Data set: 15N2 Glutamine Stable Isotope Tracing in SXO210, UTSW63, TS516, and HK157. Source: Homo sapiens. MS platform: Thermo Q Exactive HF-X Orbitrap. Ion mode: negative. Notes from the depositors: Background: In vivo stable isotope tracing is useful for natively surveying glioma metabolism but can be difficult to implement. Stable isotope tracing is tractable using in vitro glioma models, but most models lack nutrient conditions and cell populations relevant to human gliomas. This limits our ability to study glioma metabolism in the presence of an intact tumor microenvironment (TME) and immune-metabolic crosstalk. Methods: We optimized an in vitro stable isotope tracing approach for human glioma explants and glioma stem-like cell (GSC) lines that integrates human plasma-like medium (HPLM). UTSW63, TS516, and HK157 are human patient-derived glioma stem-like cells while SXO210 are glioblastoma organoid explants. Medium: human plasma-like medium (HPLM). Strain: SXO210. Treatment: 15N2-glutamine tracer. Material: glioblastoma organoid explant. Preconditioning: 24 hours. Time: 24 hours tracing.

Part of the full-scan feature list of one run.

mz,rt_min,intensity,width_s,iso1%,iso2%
90.010,1.32,3.2e5,6,-,-
449.327,1.32,3.1e5,25,-,-
341.160,1.32,3.1e5,17,-,-
197.155,1.32,2.8e5,19,-,-
241.144,1.32,2.6e5,43,-,-
727.548,1.32,2.3e5,17,-,-
531.272,1.32,2.3e5,15,-,-
215.165,1.32,1.7e5,15,-,-
507.272,1.34,6.0e5,17,-,-
185.154,1.34,5.3e5,13,-,-
135.916,1.34,4.3e5,6,-,-
164.980,1.34,3.8e5,9,-,-
241.181,1.34,3.4e5,16,-,-
203.904,1.34,3.4e5,26,-,-
227.165,1.34,3.4e5,15,-,-
793.542,1.34,3.2e5,14,-,-
206.906,1.34,2.8e5,30,-,-
792.576,1.34,2.4e5,17,-,-
745.559,1.34,2.0e5,7,-,-
137.910,1.34,1.9e5,19,-,-
271.119,1.34,1.8e5,19,-,-
98.025,1.35,5.4e5,121,-,-
135.947,1.35,3.3e5,14,-,-
144.992,1.35,3.2e5,51,-,-
261.067,1.35,2.6e5,15,-,-
102.064,1.35,2.4e5,149,-,-
135.949,1.35,1.4e5,6,-,-
655.443,1.37,5.8e5,18,-,-
213.015,1.37,3.0e5,14,-,-
241.108,1.37,2.7e5,19,-,-
180.033,1.37,2.0e5,15,-,-
225.080,1.37,2.0e5,8,-,-
273.134,1.39,2.4e5,32,-,-
152.035,1.39,2.0e5,9,-,-
111.020,1.39,1.8e5,7,-,-
274.034,1.39,1.6e5,7,-,-
826.560,1.39,1.4e5,10,-,-
151.903,1.39,1.3e5,8,-,-
910.553,1.41,2.9e5,11,-,-
242.985,1.41,2.0e5,261,-,-
